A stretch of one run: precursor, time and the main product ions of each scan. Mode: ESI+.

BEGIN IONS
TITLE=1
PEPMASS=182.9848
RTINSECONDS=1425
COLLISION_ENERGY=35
141.8804 100
END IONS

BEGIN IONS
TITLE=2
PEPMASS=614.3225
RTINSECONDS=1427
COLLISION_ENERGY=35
603.0247 22
600.0484 20
597.1656 100
596.2751 44
595.6522 39
591.8143 10
578.8233 31
572.9157 46
567.8383 13
546.4750 39
527.9426 24
521.3976 53
467.9175 29
360.2554 20
358.0209 13
357.1849 27
334.7550 24
256.1978 38
END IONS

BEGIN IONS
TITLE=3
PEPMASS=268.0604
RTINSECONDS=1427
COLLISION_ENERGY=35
252.2128 12
250.9182 5
250.1542 26
226.9020 31
225.2373 7
212.1729 100
196.1982 3
END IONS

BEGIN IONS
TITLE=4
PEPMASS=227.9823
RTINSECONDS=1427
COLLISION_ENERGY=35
210.1223 9
209.2511 4
200.2353 5
186.9278 100
END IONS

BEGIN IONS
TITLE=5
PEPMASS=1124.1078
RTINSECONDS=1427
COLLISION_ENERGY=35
1109.4648 19
1085.8574 100
1077.1404 26
992.2122 11
991.4697 40
989.9749 49
971.1600 45
969.6390 26
899.2893 15
880.4690 54
859.3850 27
778.4127 9
END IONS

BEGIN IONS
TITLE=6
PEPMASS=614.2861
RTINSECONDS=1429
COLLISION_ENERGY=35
611.6904 16
600.8018 16
597.3644 24
596.7634 41
595.9653 100
588.1213 5
578.3915 6
572.7791 27
571.0671 18
568.7116 14
567.9475 5
544.6557 12
537.9247 14
526.6777 23
526.0424 16
511.3447 10
481.2585 33
356.3738 8
346.0228 12
222.9955 39
END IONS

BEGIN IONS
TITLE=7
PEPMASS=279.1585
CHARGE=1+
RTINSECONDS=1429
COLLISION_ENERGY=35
261.0353 6
237.8762 17
204.9327 100
166.9969 5
149.0223 26
END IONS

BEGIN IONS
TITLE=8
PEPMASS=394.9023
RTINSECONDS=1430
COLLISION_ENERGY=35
387.3916 11
386.4290 9
379.0215 19
377.8312 8
376.8362 100
353.8213 71
351.1109 25
349.3785 11
348.7491 26
339.1701 32
325.3301 21
308.2773 8
293.0544 19
283.7828 8
282.0549 21
278.1227 20
265.2811 8
237.2749 15
225.0492 9
209.0950 8
165.0349 18
133.9555 8
END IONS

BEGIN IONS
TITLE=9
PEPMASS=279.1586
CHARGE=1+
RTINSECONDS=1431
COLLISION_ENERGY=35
260.9007 8
237.7717 18
204.9246 100
166.9533 9
148.9619 28
END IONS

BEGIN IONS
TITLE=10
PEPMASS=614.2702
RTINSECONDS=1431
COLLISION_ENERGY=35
596.5884 9
595.8978 51
595.0015 46
594.0019 36
593.0503 70
590.3591 71
574.2305 63
572.7868 100
569.0816 8
568.1719 29
566.1527 20
558.9207 62
526.8983 25
455.2533 7
354.9595 29
END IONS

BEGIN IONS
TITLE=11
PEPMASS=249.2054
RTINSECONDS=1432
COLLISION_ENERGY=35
231.0614 25
221.0684 5
208.9608 4
208.0510 6
205.0872 6
203.1176 3
193.2266 6
174.9710 7
173.0008 100
116.9458 18
114.9654 27
100.9002 7
END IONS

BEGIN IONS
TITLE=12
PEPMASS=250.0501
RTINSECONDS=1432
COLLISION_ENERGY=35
234.1094 4
232.0638 7
231.2505 4
226.8196 27
209.0040 100
173.0571 6
END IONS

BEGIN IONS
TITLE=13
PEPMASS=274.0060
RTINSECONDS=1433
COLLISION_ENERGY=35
257.8702 6
256.0771 92
255.2292 49
250.7545 10
237.7682 10
232.8273 100
230.1813 5
227.8919 18
218.1749 17
216.2139 8
205.1797 5
203.2037 10
198.9837 8
189.0737 6
185.1514 17
163.0992 6
159.0555 11
156.9724 7
135.0920 5
107.0821 11
104.8732 5
95.0690 8
END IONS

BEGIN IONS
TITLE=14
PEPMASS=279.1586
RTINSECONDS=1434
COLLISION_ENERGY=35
261.0807 9
237.8062 21
204.8108 100
166.9212 6
149.0556 27
END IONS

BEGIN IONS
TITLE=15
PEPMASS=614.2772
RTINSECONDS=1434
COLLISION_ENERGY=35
603.9164 12
597.9343 27
596.2350 83
588.9263 33
578.1823 39
573.6891 27
572.7933 13
570.4725 100
569.6686 21
568.2846 33
555.7104 7
552.4481 12
541.7324 22
530.9543 13
392.0698 11
370.7277 7
329.8760 42
267.3029 27
222.2197 8
END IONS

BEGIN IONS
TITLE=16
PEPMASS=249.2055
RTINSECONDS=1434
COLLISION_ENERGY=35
234.1937 4
232.9128 7
231.0884 30
220.8774 4
217.0745 3
209.1047 9
208.0517 11
206.9095 3
203.0079 5
192.9993 6
175.0745 7
173.1378 100
159.1058 4
116.9841 19
114.9609 46
100.8622 9
END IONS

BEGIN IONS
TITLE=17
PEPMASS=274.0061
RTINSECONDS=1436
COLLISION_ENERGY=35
260.1784 10
257.1073 5
256.2945 31
255.2664 68
253.0536 8
250.8124 28
245.9374 5
239.1990 15
232.8812 100
228.1855 13
217.2252 7
215.0037 6
203.0265 4
193.1538 6
187.1035 4
175.1843 4
171.1402 12
170.1466 4
164.1377 8
148.9763 13
145.0505 5
108.9578 5
END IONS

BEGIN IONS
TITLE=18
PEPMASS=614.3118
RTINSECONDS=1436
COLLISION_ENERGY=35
599.9819 25
597.3794 46
595.6038 84
588.6994 13
586.8392 100
578.4956 69
573.8307 15
573.0236 94
570.9315 15
568.9102 46
568.2289 63
563.5107 21
559.1324 29
555.8792 15
550.4946 72
533.3802 41
464.3120 17
463.4746 17
425.4247 36
354.9443 30
304.3527 25
268.9236 33
END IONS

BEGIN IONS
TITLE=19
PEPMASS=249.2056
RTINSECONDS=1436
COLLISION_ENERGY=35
231.0640 28
209.0685 3
207.9161 13
207.0535 5
203.1534 8
175.1438 4
173.0320 100
116.9791 12
114.8468 32
101.0122 9
END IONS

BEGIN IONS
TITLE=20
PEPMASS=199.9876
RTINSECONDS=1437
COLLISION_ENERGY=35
182.1180 4
158.9673 100
110.9739 4
END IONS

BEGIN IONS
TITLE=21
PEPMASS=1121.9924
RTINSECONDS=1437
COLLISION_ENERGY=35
991.2234 17
990.2439 100
890.2335 44
879.1216 5
878.0914 15
790.1901 3
779.1771 6
778.0891 21
758.2780 4
678.2269 4
642.2399 3
566.2131 3
498.1335 4
END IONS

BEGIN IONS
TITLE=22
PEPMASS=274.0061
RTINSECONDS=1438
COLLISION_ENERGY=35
264.0828 4
256.9803 8
250.7816 30
233.0051 100
231.9898 11
231.1881 11
229.9573 16
229.1885 5
228.1175 15
201.9872 3
193.2414 5
187.0239 14
175.8269 7
173.1180 4
162.1854 5
150.1110 6
149.1458 9
144.8875 4
144.0076 4
131.0199 6
118.8406 4
END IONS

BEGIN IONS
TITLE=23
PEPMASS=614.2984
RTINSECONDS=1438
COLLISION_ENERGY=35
599.0562 50
597.4844 5
596.6467 5
595.7700 100
591.4904 31
584.5534 29
572.4758 36
570.0029 6
568.9280 39
568.0300 28
528.6572 8
500.1995 5
298.8727 13
258.1266 4
END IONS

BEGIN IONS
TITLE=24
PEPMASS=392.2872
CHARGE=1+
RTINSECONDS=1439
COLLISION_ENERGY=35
380.3009 24
377.8463 7
374.6848 41
369.3106 21
365.0735 10
360.2637 8
357.2626 15
356.2838 6
351.6932 16
350.8444 46
345.6771 17
335.0779 13
308.1158 5
288.0548 7
286.1027 19
279.9507 23
279.1057 25
168.0993 24
166.9984 44
150.0136 51
148.9445 100
147.1585 6
END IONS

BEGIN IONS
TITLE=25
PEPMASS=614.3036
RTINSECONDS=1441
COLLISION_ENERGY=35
599.2745 75
596.0075 100
586.6565 8
578.6146 13
576.2048 21
569.3984 10
567.8297 9
556.6506 30
549.9224 26
540.9634 29
483.9734 17
269.2013 5
265.2180 10
217.1711 9
END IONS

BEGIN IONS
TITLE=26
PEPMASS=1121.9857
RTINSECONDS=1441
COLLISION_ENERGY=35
991.3058 29
990.1997 100
970.3047 4
891.4211 8
890.1174 46
880.2317 3
879.1813 7
878.2476 53
858.3132 5
790.2797 6
778.3597 28
766.1791 8
746.2658 3
678.2770 5
646.2864 5
END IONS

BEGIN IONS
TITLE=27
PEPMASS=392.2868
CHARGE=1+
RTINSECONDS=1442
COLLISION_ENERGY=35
383.0852 8
376.7586 8
375.2216 5
373.9972 15
353.9595 8
350.9975 21
345.9782 4
319.9632 7
302.7861 11
279.9849 11
275.7870 3
265.0355 3
168.0414 13
167.1506 24
149.9345 58
149.0091 100
END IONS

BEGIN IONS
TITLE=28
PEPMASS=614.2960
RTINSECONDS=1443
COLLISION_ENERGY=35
606.9233 40
599.3205 10
595.7873 20
590.7197 100
587.1551 16
586.0336 23
585.2979 17
583.9242 10
575.0121 14
572.7509 11
567.8757 8
447.4960 48
402.8921 14
357.1891 68
289.2833 16
END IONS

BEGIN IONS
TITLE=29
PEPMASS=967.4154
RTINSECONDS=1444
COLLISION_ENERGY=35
948.8354 100
885.5516 40
672.7808 24
END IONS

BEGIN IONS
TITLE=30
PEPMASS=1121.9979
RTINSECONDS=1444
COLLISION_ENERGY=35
991.1462 12
990.1312 100
890.3066 23
879.2930 4
878.6820 10
878.0031 33
779.0945 6
778.1007 19
766.0760 8
746.3795 4
666.1191 6
END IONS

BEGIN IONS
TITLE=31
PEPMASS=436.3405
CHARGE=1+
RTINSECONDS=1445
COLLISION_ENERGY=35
419.1787 4
418.1236 8
394.8430 7
390.9941 100
279.0327 6
149.0771 5
END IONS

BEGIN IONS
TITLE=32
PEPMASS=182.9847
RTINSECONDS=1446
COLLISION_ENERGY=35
141.9098 100
END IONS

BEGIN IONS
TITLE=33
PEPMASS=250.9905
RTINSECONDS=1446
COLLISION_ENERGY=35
234.9318 21
234.1740 8
232.9890 100
227.8962 12
226.9423 20
223.0402 13
209.9174 91
208.9017 68
207.0830 5
205.0616 8
195.0872 7
192.9791 5
191.1312 4
181.0813 5
180.0956 7
174.9611 20
137.0636 5
135.9673 9
END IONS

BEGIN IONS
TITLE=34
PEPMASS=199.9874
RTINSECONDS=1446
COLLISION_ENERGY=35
182.1465 6
158.8592 100
END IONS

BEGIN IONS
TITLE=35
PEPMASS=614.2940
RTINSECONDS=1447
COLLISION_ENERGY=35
600.4542 33
597.4026 24
595.9630 100
586.7809 11
578.3250 31
573.2453 6
568.9515 12
567.7304 4
565.8170 14
559.9740 28
555.0935 13
548.9623 25
539.9929 7
520.2310 11
516.2427 5
499.9538 11
496.3785 9
309.0954 4
273.2836 14
END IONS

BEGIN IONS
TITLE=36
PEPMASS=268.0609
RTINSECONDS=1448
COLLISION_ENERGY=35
252.1766 8
250.1072 19
227.0133 13
212.0873 100
END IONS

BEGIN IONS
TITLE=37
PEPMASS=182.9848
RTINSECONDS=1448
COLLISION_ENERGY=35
141.8981 100
END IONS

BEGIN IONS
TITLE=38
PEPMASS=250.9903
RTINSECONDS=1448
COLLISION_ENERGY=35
236.0978 6
235.0201 13
233.9402 4
233.0681 100
232.0809 4
228.0106 13
226.9377 20
222.9359 8
222.1443 4
210.0437 72
208.8293 48
204.9590 10
190.9869 4
181.1251 5
180.0993 11
177.1961 3
173.0354 4
151.0153 4
137.0530 3
117.1425 7
107.0022 4
END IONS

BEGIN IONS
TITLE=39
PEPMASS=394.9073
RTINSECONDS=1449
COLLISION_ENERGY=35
379.9844 30
376.9358 100
376.2336 79
372.9734 59
370.8014 19
368.0428 48
367.1530 41
366.4415 32
359.1776 37
354.0625 93
353.3362 63
351.0894 34
349.2383 40
338.9825 28
334.8905 27
310.9391 24
265.2668 69
243.1415 22
204.9602 20
200.0257 19
149.0361 67
146.9795 28
END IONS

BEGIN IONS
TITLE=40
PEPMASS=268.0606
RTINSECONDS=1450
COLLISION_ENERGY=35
262.2166 4
255.7861 4
253.0822 4
252.0804 11
250.0395 33
226.9963 15
226.0959 7
223.7542 3
212.1464 100
187.0530 4
END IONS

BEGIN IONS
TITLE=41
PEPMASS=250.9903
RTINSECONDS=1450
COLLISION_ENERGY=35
241.8086 4
236.1535 5
234.9401 23
232.9910 100
232.2896 7
227.8968 18
226.7925 13
223.1523 6
215.1491 5
211.1293 5
209.9820 74
208.9341 52
205.2231 3
194.1359 5
181.1362 9
180.1229 6
175.0898 17
136.0411 19
116.9317 5
END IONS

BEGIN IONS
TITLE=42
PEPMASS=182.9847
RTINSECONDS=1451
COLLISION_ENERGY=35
141.9250 100
END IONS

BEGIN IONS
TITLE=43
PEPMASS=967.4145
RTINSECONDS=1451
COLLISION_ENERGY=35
957.1431 22
950.6848 100
949.6680 13
944.6621 49
924.8797 27
860.9415 41
495.3651 34
END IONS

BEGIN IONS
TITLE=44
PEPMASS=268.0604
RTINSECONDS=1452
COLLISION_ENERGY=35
258.9815 5
253.1337 6
252.2127 3
250.0057 28
239.7289 6
226.9773 32
225.1145 4
212.1706 100
183.0379 3
END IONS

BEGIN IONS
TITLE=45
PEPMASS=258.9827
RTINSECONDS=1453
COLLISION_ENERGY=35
240.8195 11
235.9102 3
231.2366 4
217.9468 100
185.0025 5
173.9702 3
END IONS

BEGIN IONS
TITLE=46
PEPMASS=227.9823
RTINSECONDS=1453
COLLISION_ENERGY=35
210.0910 12
187.0017 100
END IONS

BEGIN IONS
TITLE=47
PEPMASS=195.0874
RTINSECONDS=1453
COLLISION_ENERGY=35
176.9934 43
150.9911 5
138.0751 100
88.9540 4
END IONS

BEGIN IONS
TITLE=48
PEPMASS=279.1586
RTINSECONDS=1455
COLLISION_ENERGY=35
261.0148 8
238.0604 13
204.8710 100
167.0052 8
149.0319 28
END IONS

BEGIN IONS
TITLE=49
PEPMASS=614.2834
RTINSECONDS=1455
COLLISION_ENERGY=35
599.7004 10
596.8862 64
595.7229 100
577.8013 67
575.8564 15
572.8415 38
571.0728 16
569.7989 19
569.1554 12
568.2297 67
551.9992 27
540.9198 10
532.2208 36
485.5943 26
450.8392 20
371.8857 7
288.1422 23
233.1301 7
195.1922 19
END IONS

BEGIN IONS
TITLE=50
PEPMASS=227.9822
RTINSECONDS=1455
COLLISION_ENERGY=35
210.0246 11
186.9898 100
END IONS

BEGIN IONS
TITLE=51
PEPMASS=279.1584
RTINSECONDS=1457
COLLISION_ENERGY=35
261.1383 8
237.8185 20
204.9919 100
166.9226 7
148.9698 32
END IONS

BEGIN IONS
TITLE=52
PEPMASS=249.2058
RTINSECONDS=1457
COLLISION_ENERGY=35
231.0310 28
208.0741 7
203.0661 3
193.1178 7
191.1575 4
174.9140 13
173.0186 100
133.0211 3
116.9909 10
114.9876 24
100.8506 6
END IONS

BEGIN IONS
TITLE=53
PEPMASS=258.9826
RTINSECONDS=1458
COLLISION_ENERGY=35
241.1447 8
231.0307 4
218.0448 100
END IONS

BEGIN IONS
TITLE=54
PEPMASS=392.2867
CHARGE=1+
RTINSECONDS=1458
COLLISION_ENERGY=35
382.6972 13
377.8220 4
376.8548 7
374.9123 8
373.7661 16
364.6767 4
350.7906 11
347.3284 3
346.2151 11
329.3912 4
311.1235 3
302.8985 5
279.9077 4
278.7359 21
261.7927 17
252.1671 5
173.8472 4
167.8747 11
167.1159 41
149.9985 51
149.0014 100
123.0701 9
END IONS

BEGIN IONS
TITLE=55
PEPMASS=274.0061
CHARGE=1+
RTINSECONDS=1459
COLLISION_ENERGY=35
256.2649 23
250.9851 52
245.2548 18
242.9126 7
238.0392 8
232.9611 100
232.2759 14
229.1411 27
227.9742 13
226.1547 6
217.2291 29
204.1345 7
192.0846 7
189.1072 17
172.9634 8
162.8980 7
161.1233 13
160.2095 8
146.8842 6
123.1096 15
107.1001 7
95.0192 7
END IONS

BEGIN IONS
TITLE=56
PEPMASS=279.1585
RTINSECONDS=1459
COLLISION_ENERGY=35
261.0107 10
237.7593 28
205.0604 100
166.9970 9
148.9516 43
END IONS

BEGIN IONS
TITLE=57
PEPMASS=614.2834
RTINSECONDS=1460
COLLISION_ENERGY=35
597.1479 12
596.0081 100
595.2797 7
593.1390 11
587.6593 13
578.5906 11
577.8600 22
572.4870 9
570.8648 14
569.4922 24
567.8728 4
554.5017 7
550.3304 8
523.8099 16
438.9987 11
359.9697 7
358.0850 11
318.0581 15
END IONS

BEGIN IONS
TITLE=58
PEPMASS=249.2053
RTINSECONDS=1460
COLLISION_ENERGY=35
239.9130 4
238.8679 4
231.1341 46
221.0552 15
208.0230 17
204.8821 10
203.1340 11
193.1202 4
189.1510 7
175.1630 10
173.1512 100
165.1123 3
161.2109 4
116.9860 20
114.9273 46
101.0726 7
END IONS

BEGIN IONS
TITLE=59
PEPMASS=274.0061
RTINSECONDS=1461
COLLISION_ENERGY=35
257.9073 11
257.2418 10
256.0670 57
255.2024 58
250.9887 27
245.9553 13
245.2196 7
232.8818 100
230.0703 10
228.0806 12
227.1642 11
215.8227 18
188.8996 11
185.1597 11
184.0713 9
172.0889 10
163.9488 6
149.0853 11
147.0468 8
143.1480 6
142.0201 6
109.1251 6
END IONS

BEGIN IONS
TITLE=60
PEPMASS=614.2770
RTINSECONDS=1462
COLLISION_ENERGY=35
600.1251 11
598.8952 34
597.7382 20
595.9925 58
587.6055 8
586.8652 59
578.1922 35
572.8091 100
568.9042 19
567.7773 15
555.0500 51
522.2224 23
513.8077 30
418.8039 34
265.8514 7
237.2402 16
223.2022 21
END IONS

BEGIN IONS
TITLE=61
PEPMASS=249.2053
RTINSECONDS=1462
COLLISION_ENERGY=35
231.0929 30
221.2292 5
209.0076 4
208.0569 6
207.2514 5
205.0043 6
202.9128 8
193.1761 10
189.1789 4
176.1530 3
174.9459 16
172.9655 100
161.0565 3
117.0464 12
114.8593 30
100.9398 7
END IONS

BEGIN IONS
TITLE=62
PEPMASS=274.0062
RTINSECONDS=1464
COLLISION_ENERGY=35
257.1103 7
255.9854 64
255.1410 62
251.1531 17
245.9756 14
232.9872 100
232.2412 34
230.0113 16
228.2103 25
218.1523 13
217.1624 26
203.2438 6
177.2171 7
175.0471 5
163.1988 9
159.0839 9
154.0412 8
145.0303 4
132.9608 5
124.1393 7
118.9687 12
93.0586 5
END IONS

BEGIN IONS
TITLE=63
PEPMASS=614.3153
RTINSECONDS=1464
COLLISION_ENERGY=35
599.5375 8
598.6743 100
597.4413 7
596.0425 10
591.0609 67
578.8143 5
573.1487 22
572.4742 6
568.6840 24
557.9395 7
526.4147 21
513.5956 38
435.1089 10
326.8997 7
287.0646 23
END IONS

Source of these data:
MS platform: LTQ-FT (Thermo Fisher Scientific)
This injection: blank or medium control
Dataset: LC-MS analysis of parsley
Repository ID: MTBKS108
